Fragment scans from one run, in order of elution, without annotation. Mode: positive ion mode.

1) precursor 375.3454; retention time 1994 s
     Mass     Abund
-------------------
 248.1068       100
  94.0973        88
 117.0734        84
 289.8564        41
 373.2126        41

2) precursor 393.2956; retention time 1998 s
     Mass     Abund
-------------------
 393.2954       100
 375.3578         8
 391.3583         7
 299.2903         5
 374.2813         5
 373.3472         5
 349.0605         4
 105.0744         4
 391.0903         4
 281.1590         3
 279.7511         1
  83.9056         1
 295.2284         1

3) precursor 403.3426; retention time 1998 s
     Mass     Abund
-------------------
 283.2569       100
 117.0607        59
 131.1645        56
 115.0468        52
 343.2175        52
 273.0769        47
 296.2231        47
 367.2756        43
 367.1670        36
 390.0249        33
 401.2980        29
 343.4098        21
 332.1347        20
 178.2213         9
 369.3016         9

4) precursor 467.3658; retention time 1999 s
     Mass     Abund
-------------------
 467.3649       100
 465.4179         5
  91.0534         3
 130.1543         3
 450.3064         3
 315.1275         2
 419.4123         2
 365.1984         2
 249.1154         2
 336.2385         2
 451.9389         2
 385.1675         2
 124.1121         2
 420.2822         2
 352.2999         1
 451.3792         1
 395.2512         1
 464.9724         1
 283.1661         1
 366.2556         1
 297.2639         1
 462.9258         1
 316.1733         1
 361.8210         1
 464.7864         1
 432.8806         1

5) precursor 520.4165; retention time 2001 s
     Mass     Abund
-------------------
 109.0977       100
  95.0828        60
 283.1850        47
 227.1936        41
 384.3139        40
 518.4740        36
 271.2298        33
 339.2707        33
 503.4780        33
  91.0531        32
 460.2970        30
 171.1821        29
 518.2307        29
 270.0829        29
 321.2870        29
 518.3588        28
 353.9680        27
 427.3522        27
 288.1025        24
 310.2863        24
 436.3648        22
 347.1593        21
 287.2660        21
 490.1356        19
 369.3096        18
 432.2997        18
 405.2654        17
 515.6292        17
 475.3365        15
 170.1313        14
 289.0891        14
 518.0759        14
 170.9374        13
 310.7944        13
 404.2433        13
 407.1905        12

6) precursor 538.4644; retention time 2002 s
     Mass     Abund
-------------------
 329.3037       100
 521.4319        63
 536.5925        35
 271.2520        32
 327.1923        19
 117.0944        16
 330.3034        15
 536.3904        14
 520.4731        14
 347.3253        13
 109.0935        12
 387.3526        12
 522.4534        12
 388.4218        11
 536.7313        11
 523.4196        11
 255.2639        10
 272.2748        10
 465.5524         9
 521.6387         9
 309.1919         8
 535.3943         8
 417.2684         8
 464.3810         8
 296.0275         8
 517.8425         7
 329.6609         7
 270.3127         7
 496.5863         7
 286.2968         7
 321.2360         7
 331.3136         7
 349.3044         7
 461.3012         6
 328.9795         6
 388.3343         6

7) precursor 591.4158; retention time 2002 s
     Mass     Abund
-------------------
 591.4234       100
 588.4550        15
 341.2741        12
 589.4304         7
 577.4827         5
 291.2269         4
 374.2528         3
 283.2629         3
 362.2863         3
 528.2954         3
 530.3123         3
 119.0936         3
 430.2904         3
 333.2240         3
 583.4809         3
 367.3013         3
 493.3995         3
 337.2175         3
 415.2764         3
 548.6054         3
 105.0711         2
 339.3285         2
 515.2747         2
 365.1470         2
 395.3020         2
 235.2075         2
 447.3312         2
 310.3089         2
 383.3203         2
 483.4188         2
 559.4233         2
 440.2416         2
 540.3970         2
 435.3556         2
 436.3217         2
 506.3212         2

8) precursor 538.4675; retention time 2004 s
     Mass     Abund
-------------------
 329.3075       100
 536.5904        60
 521.4475        60
 271.2571        28
 327.2133        21
 330.3200        16
 387.3437        13
 463.3960        11
 526.1957         9
 536.3222         8
 111.1159         8
 283.1484         7
 355.2708         7
 100.0723         7
 130.1489         7
 337.2197         7
 279.1812         7
 267.1267         6
 535.4932         6
 374.1306         6
 386.3171         6
 523.4260         6
 101.0646         6
 460.1081         6
 408.3052         6
 131.1134         5
 284.3322         5
 367.2386         5
 476.1006         5
 508.3318         5
 285.2795         5
 348.3398         5
 504.2812         5
 445.6781         5
 282.2738         5
 317.2040         5

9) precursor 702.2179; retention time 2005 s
     Mass     Abund
-------------------
 371.1006       100
 445.1209        56
 429.0890        50
 355.0693        49
 372.1033        38
 299.0622        30
 430.0910        24
 446.1194        24
 373.0982        24
 297.0823        19
 356.0693        16
 359.0295        14
 447.1161        13
 285.0121        13
 281.0526        11
 431.0873        10
 300.0603         9
 357.0678         9
 374.0959         6
 298.0845         6
 360.0297         5
 266.9991         5
 286.0113         5
 700.5490         4
 301.0568         4
 448.1134         4
 503.1106         4
 341.0174         4
 322.0774         3
 303.0263         3
 283.0375         3
 342.9979         3
 432.0931         3
 282.0547         3
 287.0082         2
 519.1410         2

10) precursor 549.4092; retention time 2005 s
     Mass     Abund
-------------------
 549.4106       100
 298.3466        64
 299.3513        12
 296.3265         6
 547.6087         2
 297.3227         2
 547.4073         2
 297.2353         2

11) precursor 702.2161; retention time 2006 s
     Mass     Abund
-------------------
 371.1010       100
 445.1219        47
 355.0714        43
 299.0636        40
 429.0887        38
 372.1024        32
 285.0097        22
 446.1195        21
 373.0965        20
 430.0898        16
 297.0818        16
 356.0710        15
 359.0318        15
 447.1185        13
 281.0520        13
 300.0619        10
 431.0874         9
 357.0675         8
 266.9992         7
 286.0094         6
 301.0623         5
 374.0959         5
 298.0811         4
 360.0296         4
 448.1089         4
 503.1044         4
 283.0363         4
 322.0768         4
 341.0172         3
 343.0066         3
 324.9826         3
 303.0224         3
 268.9865         2
 700.5499         2
 519.1399         2
 287.0043         2

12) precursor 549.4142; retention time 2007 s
     Mass     Abund
-------------------
 549.4141       100
 298.3472        91
 299.3487        25
 296.3272        14
 547.6212         3
 547.3519         2
 297.2556         2
 326.3873         2

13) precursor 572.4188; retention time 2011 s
     Mass     Abund
-------------------
 572.4193       100
 371.2390         9
 570.4743         6
 553.4344         4
 569.5135         4
 570.5811         4
 264.1725         3
 372.2447         3
 293.2630         3
 334.2878         3
 283.1725         3
 415.2378         3
 429.3157         3
 288.1460         3
 315.1967         3
 354.1978         3
 538.3992         3
 130.1541         2
 413.2820         2
 569.3545         2
 514.4521         2
 450.4016         2
 320.1883         2
 329.1489         2
 523.5935         2
 453.3397         2
 554.4457         2
 558.4751         2
 291.2076         2
 314.3003         2
 570.8789         2
 335.1371         2
 277.0411         2
 319.1276         2
 327.1912         2
 269.1736         2

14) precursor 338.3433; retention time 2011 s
     Mass     Abund
-------------------
 338.3410       100
 256.2610        12
 279.2284         3
 308.1122         3
 320.2797         3
 135.0776         2
 249.1063         2
 298.0906         2
 336.7758         2
 312.1321         1
 116.1020         1
 255.7957         1
 256.0580         1
 256.8161         1
 256.7540         1
 257.7149         1

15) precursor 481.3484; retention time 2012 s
     Mass     Abund
-------------------
 481.3485       100
 312.2921         7
 311.2959         6
 313.2993         2
 439.1343         2
 283.1718         1
 441.1312         1
 107.0919         1
 466.4010         1
  98.0907         1
 437.2693         1
 133.0974         1

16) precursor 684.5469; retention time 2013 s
     Mass     Abund
-------------------
 684.5420       100
 301.2748        35
 667.5259        19
 359.3160        14
 302.2666         9
 311.1927         7
 377.3268         7
 280.1911         7
 117.0918         7
 459.3088         6
 313.3095         6
 369.2406         6
 417.3596         6
 319.2878         5
 668.5549         5
 295.2121         5
 681.5162         4
 323.2072         4
 274.1704         4
 275.2647         4
 666.6351         4
 315.3085         4
 453.2708         4
 371.2587         4
 415.2545         4
 285.0045         4
 133.0832         3
 293.1844         3
 393.2122         3
 488.3337         3
 669.5206         3
 430.3052         3
 390.3207         3
  91.0463         3
 331.2515         3
 433.2281         3

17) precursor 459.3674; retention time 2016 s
     Mass     Abund
-------------------
 457.3407       100
 311.2998        38
 315.1684        32
 162.1497        19
 405.2787        18
 315.2966        18
 264.1976        16
 345.1497        15
 389.1304        15
 302.2792        14
 269.1299        14
 387.2772        12
 304.8600        11
 138.0926         9
 457.0644         9
  69.0267         7
 417.2256         6
 349.7586         5
 441.2942         5
 424.1835         4

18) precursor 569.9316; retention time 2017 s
     Mass     Abund
-------------------
 551.4363       100
 371.2348        73
 567.4179        53
 327.2025        52
 567.5737        47
 331.2336        35
 552.4336        31
 545.3613        28
 312.3182        25
 133.0761        24
 157.1137        24
 541.4323        23
 295.1630        21
 383.2587        21
  99.0833        20
 389.2363        20
 357.3304        19
 433.3910        19
 291.0589        19
 314.1830        18
 269.2729        18
 109.1019        17
 125.0961        17
 424.3101        17
 289.1924        16
 523.3830        16
 130.1508        16
 297.2749        16
 200.8027        15
 353.2383        15
 291.2030        15
 535.4421        15
 551.6478        14
 311.2918        14
 556.4648        14

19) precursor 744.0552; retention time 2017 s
     Mass     Abund
-------------------
 727.5568       100
 261.7063        73
 264.1828        62
 741.5043        58
 728.5471        49
 725.5481        45
 115.0672        42
 464.3473        42
 353.2167        40
 355.2740        38
 411.2682        36
 290.7411        35
 257.2582        34
 298.2164        34
 742.5369        34
 430.2917        32
 320.7430        30
 590.8655        30
 541.4151        30
 265.1869        29
 316.7264        29
 543.3542        29
 335.7603        28
 710.6025        28
 483.3838        28
 503.3127        27
 262.2049        27
 313.3225        27
 424.3128        27
 482.3749        27
 579.2783        26
 282.1963        26
 367.2377        26
 356.3221        25
 415.2549        25
 478.3900        25

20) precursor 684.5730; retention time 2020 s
     Mass     Abund
-------------------
 684.5651       100
 301.2733        49
 667.5317        33
 668.5388        21
 359.3215        13
 682.5230        11
 417.3700         9
 341.3183         9
 329.2985         8
 360.3114         8
 415.2475         8
 666.6277         7
 302.2886         7
 664.4456         7
 117.0827         6
 319.2804         6
 493.4096         5
 666.4960         5
 665.4609         5
 682.0025         5
 377.3211         5
 309.7126         5
 337.7294         5
 681.4460         5
 290.7180         4
 637.3692         4
 280.1864         4
 435.3577         4
 523.3856         4
 465.3493         4
 282.2913         4
 359.2097         4
 564.3550         4
 107.0983         4
 551.4315         4
 676.4290         4

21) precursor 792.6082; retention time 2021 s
     Mass     Abund
-------------------
 130.1588       100
 341.3359        31
 369.3694        14
 131.1569        12
 375.2708        11
 101.0670        10
 410.3533         8
 723.6050         8
 428.3926         8
 315.2357         8
 418.9112         8
 640.3631         8
 329.6944         7
 487.3251         7
 757.5463         7
 371.2393         6
 486.5211         6
 505.3069         6
 558.3910         6
 286.0705         6
 351.2202         6
 370.4291         6
 646.4127         6
 499.0533         5
 738.5078         5
 788.0782         5
 361.2093         5
 596.4996         5
 411.3893         5
 494.3721         5
 777.5692         5
 753.4656         5
 680.4736         5
 735.6133         5
 343.3344         5
 380.2644         5

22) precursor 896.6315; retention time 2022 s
     Mass     Abund
-------------------
 343.2775       100
 357.7708        98
  93.0648        91
  97.0593        87
 882.5820        87
 334.7782        85
 294.2275        83
 115.0665        76
 662.4603        74
 286.0108        70
 644.1342        70
 465.3264        65
 838.7717        65
 403.3299        59
 443.3077        57
 358.7293        56
 652.5185        56
 485.4548        54
 283.2912        52
 635.4505        52
 663.4279        52
 534.1972        50
 614.4201        50
 827.5725        48
 381.2126        46
 766.4879        44
 366.1924        43
 839.4719        37
 815.6015        35
 650.0466        31
 746.1515        31
 765.8164        28
 397.7245        24
 669.5155        22
 737.2837        22
 289.7085        20

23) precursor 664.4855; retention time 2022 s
     Mass     Abund
-------------------
 607.3881       100
 383.1387        73
 311.2936        69
 327.0747        67
 608.3915        47
 291.2150        40
 283.2683        39
 439.1960        32
 324.7175        30
 661.4924        27
 662.5490        27
 117.0840        26
 465.3323        26
 483.3563        24
  99.0842        22
 551.3289        21
 389.2716        21
 331.2394        20
 407.3317        20
 440.2024        19
 371.2196        19
 373.2401        19
 307.2518        18
 350.2696        18
 384.1436        17
 622.4471        17
 621.4586        17
 276.1517        16
 540.3910        16
 349.2566        15
 429.2885        15
 109.1036        15
 405.3065        15
 385.1426        15
 559.4020        15
 315.2694        14

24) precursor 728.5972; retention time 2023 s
     Mass     Abund
-------------------
 728.5870       100
 685.4405        33
 711.5569        24
 686.4346        16
 712.5638        15
 726.5315        13
 329.3065        12
 287.2535        10
 713.5752         8
 285.2950         7
 479.3992         7
 317.1886         6
 483.3844         5
 286.2834         5
 687.4681         5
 309.2356         4
 630.5072         4
 393.2315         4
 709.7844         4
 263.2370         4
 567.9185         4
 301.3406         3
 331.2078         3
 459.2699         3
 712.7916         3
 585.3821         3
 341.3524         3
 597.2908         3
 308.2494         3
 427.4174         3
 437.3067         3
 462.4399         3
 141.1700         3
 579.4662         3
 313.7337         3
 316.2694         3

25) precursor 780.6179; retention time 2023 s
     Mass     Abund
-------------------
 780.6194       100
 255.2324        79
 256.2295        21
 389.3373        14
 342.7581        13
 227.2135        12
 516.3394        12
 461.3637        11
 364.7654        11
 399.3608        10
 729.5388        10
 331.2609        10
 369.3675        10
 758.5156        10
 764.4587         9
 301.2159         9
 311.2859         9
 475.4330         9
 315.3850         9
 316.1968         9
 410.2892         9
 526.8152         9
 598.5108         9
 289.1996         8
 736.6022         8
 111.0814         8
 341.3553         8
 327.0946         7
  95.0766         7
 400.3787         7
 489.3623         7
 642.5159         7
 676.4760         7
 734.3353         7
 767.6012         7
 101.0398         7

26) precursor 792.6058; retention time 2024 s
     Mass     Abund
-------------------
 130.1581       100
 131.1617         8
 621.4156         5
 389.2444         5
 664.4738         4
 663.4435         4
 369.3680         3
 499.2516         3
 311.3327         3
 661.5294         3
 300.2472         3
 310.2687         3
 429.2901         3
 329.1267         3
 341.3552         3
 350.2980         3
 544.4760         3
  97.1001         2
 273.9287         2
 507.4425         2
 515.4791         2
 371.2238         2
 497.2552         2
 607.3760         2
 665.4521         2
 695.4380         2
 396.2979         2
 160.1314         2
 305.2374         2
 373.2869         2
 411.3677         2

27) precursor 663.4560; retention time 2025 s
     Mass     Abund
-------------------
 663.4620       100
 607.3907        50
 383.1449        40
 439.2055        30
 608.3991        29
 551.3301        23
 327.0763        20
 661.4939        19
 283.2658        16
 495.2628        16
 328.0802        14
 440.1960        11
 552.3220        10
 609.4070        10
 341.3444         7
 311.2966         7
 407.3221         7
 331.2428         6
 349.2484         5
 496.2825         5
 389.2867         5
 291.2142         5
 312.3217         5
 660.4728         5
 273.2211         4
 300.2222         4
 414.2297         4
 581.4294         4
 322.2402         4
 425.3852         4
 482.3677         4
 310.2340         4
 361.2229         4
 332.2111         4
  95.0935         4
 342.3264         4

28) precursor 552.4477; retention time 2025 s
     Mass     Abund
-------------------
 550.6291       100
 298.3472        10
 299.3506         3

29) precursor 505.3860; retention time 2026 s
     Mass     Abund
-------------------
 505.3853       100
 133.0856         6
 275.1522         4
 336.1654         4
 369.2404         4
 325.3300         3
 130.1547         3
 503.3838         3
 298.2728         3
 458.3214         3
 469.1943         3
 305.2773         3
 321.2008         3
 313.8724         3
 459.2336         2
 502.4347         2
 381.2108         2
 432.3734         2
 261.1232         2
 301.1102         2
 466.1454         2
 316.7136         2
 359.2548         2
 314.1865         2
 338.0753         2
 488.8658         1
 418.3270         1
 464.2187         1
 502.6884         1
 298.1040         1
 395.8032         1
 461.9057         1
 502.5739         1

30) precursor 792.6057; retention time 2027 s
     Mass     Abund
-------------------
 130.1587       100
 131.1623        11

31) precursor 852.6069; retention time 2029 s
     Mass     Abund
-------------------
 247.1856       100
 329.2419        82
 353.7828        82
 275.1763        78
 399.8340        78
 352.8794        70
 350.7582        68
 371.2347        68
  95.0803        66
 102.0560        64
 296.1897        63
 680.4460        63
 797.6336        63
 427.3504        61
 468.2750        61
 838.5358        57
 308.2434        55
 373.2898        55
 459.3027        55
 341.3384        53
 447.4814        53
 431.3246        51
 101.0548        49
 336.3495        47
 580.0898        47
 414.3732        46
 604.3683        46
 371.0836        45
 441.3058        45
 598.4570        43
 836.5511        43
 328.7524        42
 355.3509        42
 719.3676        42
 414.0931        41
 488.3311        39

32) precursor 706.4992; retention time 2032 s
     Mass     Abund
-------------------
 663.4529       100
 664.4530        52
 439.2028        45
 495.2668        38
 383.1409        21
 607.3990        16
 440.2092        13
 496.2683        13
 665.4488        10
 384.1454         8
 327.0850         8
 608.3936         7
 551.3325         6
 441.2075         4
 704.5369         3
 552.3190         2

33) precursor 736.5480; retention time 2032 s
     Mass     Abund
-------------------
 733.5432       100
 734.5499        86
 663.4500        47
 495.2637        43
 439.1964        31
 496.2721        28
 369.3746        28
 440.2036        23
 311.3251        19
 664.4652        17
 427.4167        16
 313.7510        12
 314.2423        12
 383.1311        12
 312.3042        12
 370.3661        10
 370.8181        10
 465.3265         9
 370.7162         9
 681.3657         9
 270.7178         9
 455.0940         9
 354.2656         9
 445.4155         9
 310.2033         8
 603.3896         8
 343.3174         8
 441.1939         8
 732.6054         8
 321.1159         8
 372.7606         8
 544.4876         8
 349.2468         8
 480.2211         8
 305.7205         8
 473.2386         8

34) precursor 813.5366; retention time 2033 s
     Mass     Abund
-------------------
 813.5363       100
 663.4553         7
 302.7741         6
 282.6889         5
 297.2974         5
 311.2231         5
 107.0786         4
 425.8134         4
 789.8040         4
 432.7937         4
 714.5979         4
 397.2723         3
 270.0583         3
 341.2874         3
 493.4130         3
 311.3380         3
 354.2277         3
 481.2459         3
 746.9302         3
 519.4135         3
 697.3609         3
 776.6475         3
 798.5817         3
 797.5487         3
 287.2010         3
 319.8411         3
 442.3031         3
 674.4623         3
 413.3838         3
 479.3930         3
 693.1119         2
 501.3080         2
 598.4386         2
 679.4681         2
 719.5211         2
 424.2667         2

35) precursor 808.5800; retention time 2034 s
     Mass     Abund
-------------------
 808.5852       100
 283.3027        20
 399.3738        17
 341.3387        17
 342.3411        15
 275.1868        11
 429.2826        11
 431.2909        10
 291.2340        10
 327.7771        10
 555.4617         9
 414.3297         9
 495.4453         8
 621.4003         8
 325.2971         8
 133.0842         8
 273.1782         8
 791.5256         8
 100.0650         7
 298.7570         7
 299.2394         7
 639.2608         7
 792.5552         7
 300.1929         7
 345.2700         7
 497.4656         7
 270.7080         7
 569.9313         7
 625.4117         7
 711.5493         7
 749.7209         7
 410.2762         6
 450.4164         6
 147.1420         6
 299.7166         6
 373.2538         6

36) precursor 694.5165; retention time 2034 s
     Mass     Abund
-------------------
 663.4543       100
 691.5102        94
 694.5216        88
 117.0931        84
 309.2748        84
 291.2437        71
 349.2519        71
 664.4530        71
 273.1768        66
 383.1427        56
 495.2795        54
 349.7584        49
 679.5031        44
 563.3657        43
 407.3164        42
 653.5408        41
 310.2872        39
 311.2953        39
 561.3774        39
 680.4859        39
 305.2467        36
 327.0813        36
 503.3128        36
 298.2406        36
 487.3616        35
 692.5308        34
 389.2755        33
 408.3120        32
 630.4391        31
 692.7401        31
 546.3527        30
 265.1870        29
 350.2574        29

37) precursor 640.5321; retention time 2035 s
     Mass     Abund
-------------------
 640.5385       100
 315.2938        79
 623.5132        64
 285.2807        37
 329.3088        22
 638.5077        21
 391.3277        20
 624.5015        20
 333.2912        19
 622.4837        19
 316.2785        18
 349.2489        16
 433.2326        16
 374.3340        14
 291.2090        14
 332.2394        13
 549.3289        13
 373.3318        13
 371.3100        12
 311.2944        12
 449.3556        11
 324.2345        10
 563.3586        10
 523.3687        10
 293.2152        10
 175.1233        10
 322.2255        10
 637.4124        10
 621.5035         9
 625.5131         9
 119.0912         9
 454.3186         9
 286.2724         9
 366.2816         9
 413.2736         9
 447.3140         8

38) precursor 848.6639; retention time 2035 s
     Mass     Abund
-------------------
 255.2272       100
 326.2186        78
 341.3457        78
 539.2704        74
 355.0754        67
 288.6936        58
 398.2509        52
 486.2216        52
 398.7509        49
 411.3451        47
 130.1598        46
 503.3173        45
 816.5349        44
 311.3296        43
 544.5742        43
 817.6020        43
 782.5621        42
 637.5363        40
 299.0973        39
 583.3683        39
 503.5465        38
 709.6013        38
 372.0940        37
 475.4738        37
 463.2505        36
 417.4250        34
 186.2215        33
 291.1994        33
 689.4014        33
 404.2079        31
 803.6592        31
 467.2973        30
 371.0994        29
 424.1120        29
 520.7856        28
 434.9294        27

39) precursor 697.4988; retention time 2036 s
     Mass     Abund
-------------------
 311.2907       100
 683.5179        99
 309.2642        79
 407.2921        64
 695.4932        52
 291.2129        51
 349.2561        38
 622.4009        35
 697.4998        35
 679.4634        33
 389.2397        32
 695.6901        32
 117.0948        32
 415.2541        32
 351.2596        30
 350.2696        29
 439.1921        27
 663.3146        27
 265.1822        26
 695.0092        25
 404.8651        23
 367.2718        21
 273.1824        21
 304.2175        21
 444.3412        20
 222.9368        20
 447.3017        20
 288.1486        20
 654.5715        20

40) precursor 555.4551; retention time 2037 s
     Mass     Abund
-------------------
 555.4568       100
 552.6298        24
 536.4449        10
 553.6376         8
 105.0707         7
 553.4291         4
 539.3943         4
 159.1179         4
 502.4444         3
 425.1621         3
 119.0884         3
 266.7068         3
 372.2482         3
 327.2118         3
 383.2423         3
 121.0648         3
 444.1605         3
 133.0741         3
 285.2455         3
 299.3483         3
 313.2780         3
 315.1601         3
 346.4206         3
 538.4031         3
 311.2026         3
 552.3574         3
 284.1236         2
 371.2165         2
 157.1364         2
 362.3074         2
 493.4195         2
 326.2025         2
 375.0056         1
 537.3110         1
 369.4368         1
 511.5965         1

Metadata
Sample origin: Bacteria (unidentified marine isolate)
Mass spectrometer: micrOTOF-Q II
Preparation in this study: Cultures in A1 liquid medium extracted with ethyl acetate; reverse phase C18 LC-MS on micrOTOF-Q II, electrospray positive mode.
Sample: extract: ethyl acetate; material: bacterial culture extract; medium: A1 liquid medium; method: C18 reverse phase, ESI positive, micrOTOF-Q II; insecticidal activity class: C
Dataset: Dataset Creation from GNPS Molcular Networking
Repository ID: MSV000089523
